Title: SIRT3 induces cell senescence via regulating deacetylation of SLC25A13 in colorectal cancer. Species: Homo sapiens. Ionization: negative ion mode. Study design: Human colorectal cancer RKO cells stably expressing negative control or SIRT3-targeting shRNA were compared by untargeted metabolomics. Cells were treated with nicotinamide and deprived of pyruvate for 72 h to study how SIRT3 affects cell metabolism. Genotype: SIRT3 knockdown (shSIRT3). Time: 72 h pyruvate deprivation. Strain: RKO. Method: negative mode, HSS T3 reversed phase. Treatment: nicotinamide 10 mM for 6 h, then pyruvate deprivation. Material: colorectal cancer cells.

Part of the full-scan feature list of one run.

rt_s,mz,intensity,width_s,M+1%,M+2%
239,306.0385,2.9e5,30,-,-
239,372.1045,2.8e5,34,-,-
239,536.0462,2.8e5,13,-,-
239,243.0370,2.4e5,9,-,-
239,159.8768,2.2e5,70,-,-
239,279.0251,2.2e5,7,-,-
239,440.9622,2.0e5,5,-,-
240,134.0453,2.0e6,16,-,-
240,275.0509,2.0e6,21,13,-
240,244.0582,1.4e6,23,-,-
240,133.0487,1.3e6,22,-,-
240,377.9542,1.2e6,44,-,-
240,243.0713,9.4e5,26,-,-
240,390.9914,8.6e5,30,-,-
240,243.0777,5.2e5,19,-,-
240,392.9868,4.4e5,23,-,-
240,603.0365,2.8e5,16,-,-
240,500.9161,2.1e5,11,-,-
240,144.0436,1.8e5,7,-,-
240,378.1220,1.7e5,7,-,-
240,388.9506,1.7e5,8,-,-
240,122.0228,1.5e6,28,-,-
240,277.0666,1.1e6,21,-,-
240,174.9543,9.1e5,273,-,-
240,383.0565,9.0e5,13,-,-
240,319.0769,7.6e5,22,14,-
240,334.0597,7.2e5,22,-,-
240,487.1300,6.4e5,11,25,-
240,82.0279,5.1e5,28,-,-
240,365.0456,3.8e5,13,-,-
240,94.0279,3.0e5,21,-,-
240,273.0355,2.7e5,14,-,-
240,321.0562,2.5e5,11,-,-
240,405.9804,2.3e5,10,-,-
240,280.0347,2.2e5,24,-,-
240,164.0335,2.1e5,39,-,-
241,152.0335,1.7e6,23,5,-
241,305.0613,1.5e6,20,-,-
241,134.8632,1.1e6,49,-,-
241,332.9568,9.8e5,37,-,-
241,346.9814,8.6e5,26,-,-
241,373.9598,7.8e5,28,-,-
241,410.9728,4.6e5,36,-,-
241,153.0286,4.2e5,32,-,-
241,334.0959,3.5e5,20,-,-
241,387.9931,3.3e5,21,-,-
241,385.9676,3.2e5,24,-,-
241,906.1676,2.2e5,6,-,-
241,687.9714,2.2e5,13,-,-
241,434.1396,2.1e5,7,-,-
241,328.0773,2.0e5,12,-,-
241,108.0435,2.0e5,5,-,-
241,382.0486,1.8e5,10,-,-
241,81.0201,1.7e5,15,-,-
241,386.0039,1.7e5,14,-,-
241,408.8989,1.7e5,9,-,-
242,140.0334,1.2e6,24,-,-
242,357.0537,9.8e5,28,-,-
242,576.0175,7.1e5,21,35,30
242,96.8360,6.5e5,4,-,-
242,685.9707,3.5e5,17,-,-
242,379.0355,3.5e5,22,-,-
242,608.0283,3.1e5,18,51,-
242,490.9159,2.8e5,29,-,-
242,257.0401,2.7e5,6,-,-
242,546.9208,2.5e5,15,-,-
242,301.0194,2.5e5,15,-,-
242,401.9067,2.4e5,37,-,-
242,161.8739,2.0e5,6,-,-
242,138.0541,1.9e5,10,-,-
242,492.9130,1.7e5,12,-,-
243,124.0385,5.2e5,51,-,-
243,385.9875,5.0e5,40,18,-
244,90.0258,9.7e5,172,-,-
244,370.9260,2.3e5,7,-,-
245,129.9739,2.5e5,46,-,-
246,91.0268,2.4e5,134,-,-
246,532.9045,1.7e5,8,-,-
247,336.0857,8.5e5,19,-,-
247,320.0609,8.0e5,16,19,-
248,302.0504,2.3e5,13,-,-
250,96.9677,2.1e6,31,-,-
251,346.0543,1.1e6,66,13,-
252,103.9183,1.1e6,29,-,-
252,348.8578,8.5e5,77,-,-
252,182.8949,1.7e5,65,-,-
253,338.8290,1.9e5,76,-,-
255,222.8284,3.4e5,51,-,-
255,187.8718,2.6e5,55,-,-
256,199.8034,1.0e6,52,-,-
256,209.8323,4.1e5,55,-,-
257,232.9298,4.4e5,243,-,-
261,338.8576,2.9e5,79,-,-
261,303.0821,2.9e5,17,-,-
262,217.8641,6.3e5,59,-,-
262,172.0598,1.9e5,42,-,-
262,210.0617,1.7e5,14,-,-
263,320.8629,2.5e5,76,-,-
264,122.8923,4.7e5,60,-,-
264,224.8255,3.1e5,62,-,-
